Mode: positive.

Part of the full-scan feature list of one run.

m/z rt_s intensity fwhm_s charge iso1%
632.194 688 2.2e1 10 - -
101.509 688 8.1e0 5 - -
117.958 688 6.1e0 8 - -
412.215 689 1.4e1 3 - -
111.984 689 1.1e1 5 - -
101.006 689 7.1e0 6 - -
598.298 689 6.1e0 3 - -
102.510 689 4.5e0 2 - -
619.252 690 1.1e1 5 - -
144.989 690 8.1e0 5 - -
130.004 690 6.1e0 4 - -
184.987 691 3.7e1 7 - -
100.015 691 1.2e1 4 - -
287.639 691 9.9e0 2 - -
137.967 691 8.1e0 5 - -
569.248 692 1.3e1 8 - -
354.272 693 2.6e1 4 - -
281.093 693 4.1e0 4 - -
143.960 694 2.8e1 6 - -
241.890 694 1.6e1 5 - -
186.956 694 3.6e1 4 - -
113.016 694 1.8e1 9 - -
101.071 694 1.1e1 5 - -
101.504 694 7.1e0 4 - -
505.255 695 1.5e1 4 - -
142.991 695 9.1e0 5 - -
140.997 696 1.9e1 10 - -
632.190 696 9.1e0 4 - -
333.242 696 3.9e1 7 - -
469.235 696 3.1e1 4 - -
115.965 696 2.7e1 3 - -
559.165 696 1.0e1 5 - -
102.031 696 5.1e0 4 - -
100.509 697 3.5e1 59 - -
241.886 697 1.6e1 5 - -
470.237 698 1.1e1 4 - -
527.236 698 1.5e1 9 - -
153.974 698 9.1e0 3 - -
111.985 699 1.7e1 5 - -
561.168 699 1.5e1 3 - -
130.007 699 7.5e0 7 - -
143.961 700 2.6e1 3 - -
149.950 700 7.1e0 8 - -
338.280 701 4.1e0 6 - -
412.194 701 7.1e0 5 - -
130.968 702 2.4e1 15 - -
115.965 702 2.0e1 7 - -
171.997 702 8.1e0 5 - -
102.129 702 7.4e0 4 - -
596.312 702 6.1e0 4 - -
125.961 702 6.1e0 5 - -
184.988 703 3.3e1 9 - -
489.266 703 3.1e1 9 - -
635.206 703 1.5e1 5 - -
280.224 703 1.1e1 4 - -
171.993 703 8.1e0 5 - -
542.346 703 6.1e0 3 - -
568.221 703 1.0e1 3 - -
102.032 703 6.1e0 3 - -
158.004 704 1.6e1 2 - -
110.520 704 9.1e0 7 - -
137.967 704 1.0e1 5 - -
496.347 705 2.9e1 5 - -
154.989 705 2.2e1 3 - -
101.959 705 4.1e0 4 - -
522.287 705 3.3e1 2 - -
354.273 705 2.0e1 9 - -
114.016 705 6.1e0 7 - -
148.965 706 5.1e0 4 - -
100.958 706 5.1e0 7 - -
313.903 707 5.1e0 3 - -
182.962 707 1.9e1 7 - -
101.506 707 6.1e0 8 - -
354.284 708 1.6e1 4 - -
125.968 708 7.1e0 3 - -
563.206 708 6.1e0 6 - -
241.882 709 2.2e1 6 - -
523.283 710 1.3e1 6 - -
497.324 710 1.1e1 5 - -
114.015 710 7.1e0 4 - -
472.232 710 3.0e0 4 - -
115.967 710 1.8e1 3 - -
140.999 711 3.0e1 11 - -
101.012 711 8.1e0 8 - -
490.247 711 6.1e0 3 - -
110.525 712 5.1e0 4 - -
543.417 712 4.1e0 5 - -
109.021 712 4.1e0 7 - -
491.301 712 4.1e0 3 - -
241.887 712 2.1e1 13 - -
147.963 712 4.1e0 3 - -
284.905 713 7.1e0 3 - -
165.986 713 1.4e1 12 - -
158.014 714 1.2e1 4 - -
140.948 714 9.1e0 7 - -
111.521 714 3.2e1 29 - -
455.374 714 8.1e0 3 - -
199.988 714 7.1e0 5 - -
116.971 714 4.1e0 4 - -
380.337 715 4.2e1 3 - -
313.246 715 2.1e1 5 - -
322.291 715 1.2e1 3 - -
101.073 715 1.0e1 5 - -
126.960 715 8.2e0 3 - -
484.387 716 3.7e1 11 - -
143.961 716 3.2e1 13 - -
424.361 716 2.8e1 4 1 32
144.985 716 1.1e1 8 - -
529.404 716 7.8e0 9 - -
433.249 716 1.1e1 6 - -
512.412 716 9.1e0 3 - -
410.350 717 4.1e1 10 - -
186.956 717 3.1e1 5 - -
102.130 717 5.1e0 5 - -
499.411 717 5.1e0 4 - -
155.976 717 5.1e0 5 - -
573.462 717 4.1e0 4 - -
111.770 717 3.0e0 5 - -
108.958 717 3.0e0 2 - -
291.261 718 1.9e1 7 - -
112.079 718 4.1e0 5 - -
241.883 718 2.2e1 5 - -
169.980 718 1.0e1 2 - -
128.953 719 2.5e1 9 - -
597.311 719 1.4e1 7 - -
269.212 719 5.4e0 6 - -
456.272 719 5.1e0 5 - -
182.969 719 2.3e1 5 - -
530.420 719 4.1e0 4 - -
167.981 719 3.0e0 4 - -
336.303 720 2.5e1 5 - -
415.304 720 1.6e1 4 - -
291.253 720 1.5e1 5 - -
144.980 720 9.1e0 7 - -
130.012 720 7.1e0 6 - -
639.150 720 5.1e0 2 - -
489.349 720 1.2e1 4 - -
352.310 720 1.2e1 5 - -
157.999 720 9.1e0 5 - -
110.522 720 6.1e0 4 - -
102.032 720 5.1e0 10 - -
528.419 721 2.1e1 10 - -
459.345 721 8.1e0 5 - -
102.506 721 5.1e0 5 - -
439.387 721 4.1e0 4 - -
199.974 721 3.0e0 3 - -
382.335 721 3.0e0 4 - -
489.255 721 2.2e1 7 - -
508.286 721 4.1e0 3 - -
143.043 721 3.0e0 5 - -
371.263 722 1.5e1 5 - -
572.428 722 8.1e0 3 - -
143.960 723 3.6e1 4 - -
357.256 723 3.3e1 5 - -
337.264 723 9.1e0 5 - -
147.972 723 7.6e0 5 - -
523.272 723 7.1e0 6 - -
102.130 723 5.1e0 8 - -
149.022 723 3.0e0 4 - -
101.510 724 6.9e0 5 - -
184.988 724 3.4e1 3 - -
484.379 724 2.4e1 4 - -
260.881 724 5.1e0 5 - -
172.986 724 3.0e0 4 - -
110.019 725 3.9e1 68 - -
130.973 725 1.5e1 4 - -
117.960 725 9.1e0 9 - -
142.989 725 1.5e1 7 - -
140.951 725 1.2e1 5 - -
171.994 725 1.0e1 3 - -
286.901 725 6.1e0 5 - -
141.000 726 2.1e1 6 - -
423.332 726 1.3e1 4 - -
101.008 726 8.1e0 7 - -
114.012 726 7.3e0 5 - -
113.017 727 2.0e1 9 - -
115.967 727 2.9e1 16 - -
102.012 727 4.9e0 5 - -
130.966 728 1.9e1 13 - -
169.976 728 7.1e0 5 - -
306.890 728 4.1e0 3 - -
184.000 728 3.0e0 3 - -
108.968 729 5.3e0 3 - -
103.958 729 5.1e0 5 - -
113.521 729 4.1e0 7 - -
440.362 729 3.5e1 12 - -
243.891 729 1.8e1 9 - -
125.970 729 1.0e1 8 - -
140.955 729 8.4e0 5 - -
523.347 730 1.4e1 4 - -
433.237 730 1.1e1 4 - -
580.295 730 8.1e0 5 - -
149.951 730 7.8e0 4 - -
380.336 730 3.1e1 5 - -
424.357 730 2.4e1 5 - -
112.517 730 2.4e1 52 - -
140.994 730 2.4e1 4 - -
282.912 730 7.0e0 5 - -
297.146 730 5.1e0 6 - -
549.356 730 3.0e0 4 - -
